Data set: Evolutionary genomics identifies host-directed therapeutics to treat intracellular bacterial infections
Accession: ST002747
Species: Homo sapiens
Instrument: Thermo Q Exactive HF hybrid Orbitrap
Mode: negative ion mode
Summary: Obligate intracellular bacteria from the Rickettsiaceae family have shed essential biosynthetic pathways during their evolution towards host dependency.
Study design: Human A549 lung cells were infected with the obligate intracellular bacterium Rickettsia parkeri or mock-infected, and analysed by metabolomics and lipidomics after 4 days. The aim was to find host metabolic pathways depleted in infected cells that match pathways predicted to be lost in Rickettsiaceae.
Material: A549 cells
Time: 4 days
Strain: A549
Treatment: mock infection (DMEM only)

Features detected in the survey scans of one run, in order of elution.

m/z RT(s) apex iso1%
522.489 336 5.3e5 -
766.342 336 2.3e5 -
780.357 336 2.2e5 -
787.306 336 2.1e5 -
418.326 336 1.8e5 -
1490.096 337 2.7e5 -
1492.127 337 2.7e5 -
879.597 337 2.4e5 -
740.327 337 2.2e5 -
556.496 337 1.8e5 -
1556.112 337 2.0e5 -
646.483 337 1.9e5 -
659.503 337 1.9e5 -
834.305 338 5.0e5 50
489.395 338 4.2e5 33
523.493 338 2.5e5 -
1544.159 338 2.3e5 -
1546.142 338 2.0e5 -
654.540 338 1.9e5 -
636.483 338 1.9e5 -
1459.094 338 1.8e5 -
801.322 338 1.7e5 -
734.515 338 5.1e5 49
820.289 338 5.0e5 -
744.527 338 4.3e5 -
450.315 338 4.2e5 -
419.390 338 4.0e5 -
754.342 338 2.4e5 -
552.500 338 2.0e5 -
744.456 338 1.8e5 -
1586.169 338 1.7e5 -
383.175 338 1.7e5 -
809.583 339 7.5e5 -
282.280 339 6.3e5 22
786.567 339 1.6e6 -
550.485 339 4.2e5 37
1558.134 339 2.0e5 -
752.561 339 1.9e5 -
783.568 339 1.7e5 -
753.528 340 6.6e5 41
564.500 340 5.8e5 -
344.135 340 3.9e5 24
798.567 340 6.3e5 -
810.587 340 3.7e5 -
835.599 341 4.2e5 -
790.278 341 3.1e5 -
1545.165 341 2.2e5 -
1570.175 341 1.8e5 -
1464.896 341 7.0e5 99
849.588 341 3.2e5 -
269.212 341 2.5e5 -
665.537 341 2.3e5 -
709.554 342 3.2e5 57
1480.131 342 3.0e5 104
877.582 342 2.2e5 -
228.907 342 2.0e5 -
674.505 342 1.6e6 17
702.545 342 7.8e5 -
791.552 342 6.5e5 -
596.527 342 5.6e5 43
1494.152 342 4.0e5 97
1390.063 342 3.4e5 -
228.901 342 2.7e5 -
836.600 342 2.5e5 -
599.502 342 2.3e5 -
708.337 342 2.1e5 -
775.547 343 4.3e5 -
1516.111 343 4.0e5 114
439.307 343 3.1e5 -
1491.097 343 3.1e5 -
1520.163 343 2.6e5 -
280.236 343 2.4e5 -
1396.015 343 6.9e5 90
942.618 343 3.9e5 -
267.233 343 1.7e5 -
301.795 343 9.7e5 -
703.550 343 4.9e5 36
1561.157 343 2.1e5 -
353.201 343 1.8e5 -
722.864 344 7.3e5 41
703.513 344 6.6e5 34
907.566 344 5.0e5 69
1054.789 344 4.6e5 88
765.577 344 4.2e5 -
804.518 344 3.0e5 -
378.276 344 2.9e5 -
309.173 344 2.8e5 -
681.567 344 2.5e5 -
1512.065 344 2.4e5 -
789.619 344 1.7e6 57
941.614 344 9.9e5 -
1506.090 344 8.9e5 90
892.608 344 8.4e5 54
785.511 344 7.4e5 -
1262.818 344 6.3e5 45
646.319 344 4.6e5 -
1453.116 344 3.3e5 82
1464.046 344 3.3e5 93
876.609 344 2.4e5 -
269.249 344 2.1e5 -
301.791 345 1.3e6 -
775.600 345 1.0e6 -
903.598 345 1.0e6 61
878.592 345 3.8e5 -
1235.800 345 3.7e5 67
717.105 345 2.6e5 -
727.986 345 2.3e5 -
1466.098 345 1.1e6 89
221.154 345 3.6e5 -
1492.109 345 3.0e5 -
1422.036 345 2.8e5 104
241.217 345 2.5e5 -
736.531 345 2.3e5 -
683.492 345 1.8e5 -
1261.815 346 1.1e6 -
1472.049 346 1.5e6 77
785.583 346 7.8e5 37
875.602 346 5.2e5 -
1532.108 346 4.7e5 88
768.358 346 3.0e5 -
1175.778 347 5.7e5 91
720.356 347 7.1e5 40
706.341 347 5.4e5 -
782.373 347 3.0e5 -
283.256 347 2.5e5 -
1559.125 347 2.3e5 -
1482.091 347 1.4e6 103
1526.137 347 8.2e5 109
798.369 347 4.0e5 -
309.280 347 3.6e5 -
1498.064 347 3.3e5 134
718.539 348 9.2e5 42
894.624 348 5.7e5 61
748.451 348 5.4e5 -
1536.155 348 4.1e5 -
880.608 348 3.3e5 -
795.551 348 2.4e5 -
536.396 348 2.3e5 -
1512.124 348 6.0e5 85
297.153 348 3.5e5 -
1222.936 348 3.5e5 68
387.275 348 3.5e5 -
474.424 348 2.8e5 -
800.319 348 2.7e5 -
836.584 348 2.3e5 -
338.197 348 1.8e5 -
533.422 349 1.6e6 35
1538.139 349 7.3e5 105
1552.153 349 9.3e5 125
1508.107 350 9.6e5 91
829.619 350 8.6e5 -
1433.080 350 2.4e5 -
416.310 350 3.1e5 -
280.237 350 2.6e5 -
381.374 350 2.6e5 -
1561.154 351 1.2e6 80
816.560 351 1.0e6 76
776.586 351 9.8e5 -
1510.118 351 7.7e5 -
866.593 351 6.5e5 54
764.580 351 6.0e5 -
746.514 351 5.7e5 -
838.560 351 4.0e5 -
858.372 351 3.2e5 -
1458.091 352 1.0e6 73
1484.103 352 9.2e5 70
786.533 352 6.6e5 -
696.498 352 4.1e5 -
723.480 352 3.9e5 -
804.164 352 3.8e5 -
697.506 352 6.9e5 -
818.170 352 5.5e5 213
818.994 352 4.2e5 -
698.181 352 4.1e5 -
839.601 353 4.5e5 -
1460.099 353 5.1e5 -
891.598 353 4.4e5 -
1582.182 353 4.0e5 -
821.565 353 3.7e5 -
1563.163 354 6.1e5 -
1590.170 355 1.6e6 98
754.540 355 1.1e6 -
1500.100 355 7.6e5 71
1588.175 355 6.0e5 -
892.604 355 4.3e5 -
878.629 355 4.1e5 -
1486.115 355 2.9e5 -
1328.049 355 6.4e5 99
554.516 355 4.5e5 -
1278.036 355 1.3e6 81
1236.024 355 1.2e6 91
1262.041 355 6.6e5 76
1248.025 355 6.6e5 -
481.426 355 2.3e5 -
713.291 356 1.4e6 29
755.544 356 4.2e5 -
223.028 356 2.6e5 -
770.571 356 1.1e6 -
620.538 356 8.8e5 -
573.486 356 7.3e5 -
895.628 356 5.1e5 -
696.300 357 8.0e5 34
1526.116 357 5.3e5 92
686.271 357 5.1e5 -
692.516 357 4.6e5 -
1274.041 357 3.7e5 110
882.622 357 3.3e5 -
1560.134 357 3.1e5 -
845.059 357 2.9e5 -
283.256 357 2.7e5 -
570.511 357 2.4e5 -
1562.152 357 2.0e5 -
790.596 358 9.6e5 51
894.625 358 8.4e5 -
1552.131 358 6.6e5 95
771.573 358 5.8e5 -
880.609 358 4.8e5 -
912.596 358 2.6e5 -
250.145 358 2.6e5 -
654.539 358 2.6e5 -
572.482 358 1.7e6 -
1534.122 358 7.8e5 97
816.612 358 3.5e5 -
597.501 358 2.4e5 -
1509.112 358 2.1e5 -
1286.041 359 1.4e6 95
1304.052 359 6.9e5 104
574.480 359 6.3e5 33
596.794 359 2.9e5 -
926.612 359 2.5e5 -
255.225 359 1.9e5 -
776.550 359 7.2e5 -
407.390 359 3.7e5 -
625.517 359 3.0e5 -
1228.020 359 2.6e5 -
297.153 359 2.0e5 -
301.786 359 5.1e5 -
597.474 359 4.3e5 -
822.405 359 3.1e5 57
381.374 360 1.6e6 -
566.516 360 5.5e5 33
638.333 360 4.6e5 43
824.420 360 4.0e5 52
920.639 360 2.1e5 -
563.517 360 1.8e5 -
814.599 360 1.6e6 48
301.797 360 4.8e5 -
1254.036 360 4.7e5 79
838.435 360 3.2e5 -
581.537 360 2.4e5 -
819.404 360 1.7e5 -
460.347 361 7.4e5 32
855.635 361 6.3e5 -
800.560 361 5.8e5 -
572.433 361 3.6e5 -
762.545 361 2.9e5 -
809.584 361 2.0e5 -
791.633 361 1.9e5 -
792.582 361 6.4e5 36
382.377 361 4.4e5 -
876.614 361 3.4e5 64
785.355 361 3.1e5 -
339.327 361 2.7e5 -
760.515 361 2.3e5 -
688.522 361 1.8e5 -
1466.058 362 3.0e5 88
416.022 362 2.5e5 -
706.341 362 2.1e5 -
1512.130 362 2.1e5 -
812.582 362 1.3e6 56
802.563 362 2.9e5 53
1486.114 362 2.2e5 -
784.353 362 9.4e5 -
1476.102 362 4.8e5 73
781.353 362 3.7e5 -
798.529 362 2.4e5 -
917.615 363 1.4e6 51
1502.117 363 1.3e6 88
798.368 363 1.1e6 40
853.614 363 6.9e5 -
1528.131 363 6.9e5 80
1442.059 363 3.6e5 102
810.405 363 2.3e5 -
840.415 363 1.9e5 -
796.389 363 1.8e5 -
1513.138 363 1.8e5 -
1434.055 363 1.0e6 100
703.552 363 2.9e5 -
608.527 364 1.0e6 44
591.573 364 3.5e5 -
610.477 364 2.6e5 -
854.431 364 2.2e5 -
689.537 364 2.0e5 -
623.488 364 1.1e6 42
768.358 364 8.8e5 -
301.792 364 7.8e5 -
838.597 364 6.5e5 49
1460.079 364 4.5e5 123
637.470 364 2.9e5 -
1135.720 364 2.8e5 70
1249.815 364 2.0e5 -
622.543 365 1.6e6 40
562.521 365 3.0e5 -
782.372 365 1.1e6 45
1552.132 365 1.1e6 84
1578.150 365 4.9e5 88
605.528 365 4.7e5 35
765.358 365 3.6e5 59
1540.139 365 2.4e5 -
702.544 365 1.8e5 -
655.393 365 1.7e5 -
767.152 366 2.9e5 -
1526.119 366 2.3e5 -
769.359 366 4.7e5 -
848.542 366 3.9e5 40
759.569 366 3.7e5 -
760.629 366 2.2e5 -
507.376 367 4.9e5 -
1541.135 367 3.7e5 -
1492.077 367 3.0e5 118
1098.813 367 1.9e5 -
720.335 367 5.6e5 38
1518.092 367 3.0e5 53
829.540 367 2.4e5 -
766.913 367 4.8e5 54
772.522 367 2.1e5 -
413.291 367 2.0e5 -
516.406 367 1.8e5 -
1539.156 368 2.2e5 -
672.416 368 2.0e5 -
1487.090 368 8.3e5 -
878.631 368 6.9e5 50
834.529 368 1.8e5 -
742.169 368 1.8e5 -
1513.142 369 4.5e5 -
770.961 369 2.5e5 -
1563.157 369 2.2e5 -
383.175 369 1.7e5 -
604.459 369 1.7e6 36
529.463 369 5.9e5 39
811.600 369 4.8e5 65
864.614 369 4.2e5 -
471.385 369 3.5e5 -
824.544 369 2.4e5 -
785.583 370 1.1e6 -
1487.122 370 1.1e6 -
1538.145 370 3.5e5 -
943.628 370 3.1e5 -
1482.904 370 3.1e5 -
445.354 370 2.4e5 -
701.535 370 2.0e5 -
872.262 370 1.7e5 -
855.633 370 1.5e6 -
1462.124 370 6.5e5 104
728.558 370 3.2e5 -
1547.179 370 2.0e5 -
578.528 371 1.5e6 49
880.647 371 3.3e5 -
1436.108 371 2.2e5 86
619.554 371 2.2e5 -
1279.066 371 1.8e5 -
598.517 371 1.1e6 36
786.587 371 4.2e5 -
535.521 371 4.1e5 34
704.525 371 2.9e5 -
1483.908 371 2.4e5 -
1509.166 371 2.1e5 -
571.498 371 2.0e5 -
771.464 371 2.0e5 -
601.517 371 8.0e5 54
781.607 371 4.7e5 -
637.469 371 4.6e5 37
1522.175 371 2.9e5 117
760.516 371 2.8e5 -
1548.191 371 2.6e5 78
763.549 371 2.5e5 -
706.341 371 2.4e5 -
920.641 371 1.9e5 -
624.454 371 1.8e5 -
712.530 372 8.1e5 45
649.508 372 7.1e5 42
1279.826 372 4.0e5 -
894.624 372 3.6e5 42
834.616 372 3.5e5 -
705.565 372 3.4e5 -
574.498 372 2.6e5 -
1499.181 372 2.0e5 -
620.454 372 2.0e5 -
619.462 372 1.7e5 -
538.521 372 9.9e5 37
652.516 372 3.7e5 -
812.384 372 3.4e5 -
796.389 372 2.4e5 -
720.358 372 2.3e5 -
1261.058 372 2.1e5 118
838.598 373 1.2e6 53
762.546 373 5.6e5 -
1468.082 373 5.6e5 92
1264.056 373 5.2e5 91
1520.142 373 5.1e5 91
